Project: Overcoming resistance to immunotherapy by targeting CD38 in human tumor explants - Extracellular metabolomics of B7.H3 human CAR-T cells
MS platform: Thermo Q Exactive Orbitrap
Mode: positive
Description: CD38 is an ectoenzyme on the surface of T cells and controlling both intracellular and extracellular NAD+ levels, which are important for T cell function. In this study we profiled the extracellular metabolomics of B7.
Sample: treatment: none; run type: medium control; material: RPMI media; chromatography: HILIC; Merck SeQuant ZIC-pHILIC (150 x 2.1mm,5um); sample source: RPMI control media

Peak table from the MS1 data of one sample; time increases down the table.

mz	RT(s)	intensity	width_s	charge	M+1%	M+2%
440.149	262	1.3e6	40	-	-	-
107.060	262	1.2e6	16	-	-	-
407.183	262	6.2e5	12	-	-	-
134.118	262	6.1e5	18	-	-	-
254.114	262	4.4e5	12	-	-	-
172.097	262	4.3e5	33	-	-	-
199.072	262	4.1e5	50	-	-	-
84.044	262	3.9e5	42	-	-	-
187.089	262	3.5e5	12	-	-	-
186.076	263	3.5e6	13	1	9	-
250.092	263	2.2e6	22	-	-	-
155.082	263	2.1e6	15	-	-	-
136.062	263	1.5e6	12	-	-	-
222.087	263	1.3e6	23	1	17	-
324.092	263	1.2e6	15	-	-	-
230.113	263	1.1e6	18	-	-	-
312.105	263	9.2e5	10	-	-	-
408.167	263	7.5e5	12	-	-	-
347.104	263	7.3e5	18	-	-	-
347.083	263	6.3e5	17	-	-	-
244.118	263	5.5e5	20	-	-	-
159.092	263	4.2e5	32	-	-	-
203.082	263	3.7e5	40	-	-	-
400.244	263	3.7e5	29	-	-	-
127.039	263	3.4e5	15	-	-	-
202.108	264	2.3e6	15	1	9	-
204.087	264	1.9e6	25	-	-	-
134.027	264	1.6e6	15	-	-	-
329.093	264	1.0e6	17	-	-	-
298.103	264	6.0e5	49	-	-	-
143.076	264	5.9e5	6	-	-	-
332.112	264	5.6e5	18	-	-	-
271.093	264	5.3e5	15	-	-	-
352.942	264	4.3e5	20	-	-	-
157.061	264	4.0e5	15	-	-	-
353.152	264	3.7e5	18	-	-	-
221.116	264	3.7e5	9	-	-	-
661.236	264	3.5e5	10	-	-	-
419.063	264	3.4e5	9	-	-	-
329.143	266	2.7e6	43	-	-	-
727.208	266	2.3e6	17	1	36	12
297.108	266	1.2e6	20	-	-	-
126.055	267	2.5e6	17	-	-	-
184.097	267	1.0e6	18	-	-	-
187.072	267	8.6e5	12	-	-	-
353.087	267	7.3e5	18	-	-	-
353.297	267	4.0e5	20	-	-	-
221.092	267	3.3e5	45	-	-	-
597.205	268	2.2e6	10	1	36	-
114.061	268	1.7e6	6	-	-	-
311.132	268	1.5e6	28	1	12	-
146.118	268	1.4e6	22	-	-	-
261.108	268	1.1e6	17	-	-	-
377.094	268	9.8e5	29	-	-	-
252.090	268	7.6e5	17	-	-	-
166.050	268	6.8e5	8	-	-	-
393.070	268	6.2e5	10	-	-	-
243.103	268	3.5e5	13	-	-	-
357.119	268	3.3e5	18	-	-	-
100.112	268	3.2e5	23	-	-	-
550.198	269	1.3e6	13	1	29	-
467.196	269	1.1e6	14	-	-	-
246.114	269	5.9e5	22	-	-	-
322.176	269	5.1e5	16	-	-	-
403.183	270	1.9e6	9	1	23	-
223.108	270	3.4e5	17	-	-	-
214.071	271	1.4e6	18	-	-	-
330.144	271	4.7e5	34	-	-	-
114.083	271	4.7e5	15	-	-	-
210.134	273	1.1e6	16	-	-	-
267.109	273	4.4e5	16	-	-	-
326.146	273	3.6e5	15	-	-	-
166.073	274	3.0e6	18	-	-	-
116.070	274	2.9e6	16	-	-	-
199.085	274	1.5e6	32	-	-	-
173.092	274	9.8e5	24	-	-	-
212.103	274	8.9e5	26	-	-	-
333.177	274	8.7e5	21	-	-	-
488.158	274	6.2e5	6	-	-	-
352.198	274	3.4e5	9	-	-	-
114.099	275	2.4e6	9	-	-	-
114.074	275	1.5e6	14	-	-	-
468.183	275	6.3e5	21	-	-	-
139.070	275	4.7e5	18	-	-	-
259.129	275	3.5e5	32	-	-	-
114.073	277	3.1e6	10	-	-	-
114.033	277	2.5e6	9	-	-	-
114.079	277	1.7e6	6	-	-	-
128.034	277	9.1e5	17	-	-	-
123.040	277	8.8e5	28	-	-	-
152.022	277	6.8e5	16	-	-	-
441.198	277	5.3e5	15	-	-	-
227.137	277	4.8e5	9	-	-	-
249.107	277	4.5e5	10	-	-	-
198.100	277	3.3e5	13	-	-	-
99.043	277	3.3e5	7	-	-	-
86.071	279	2.8e6	16	-	-	-
129.066	279	2.4e6	15	-	-	-
228.122	279	1.5e6	11	-	-	-
350.121	279	6.5e5	24	-	-	-
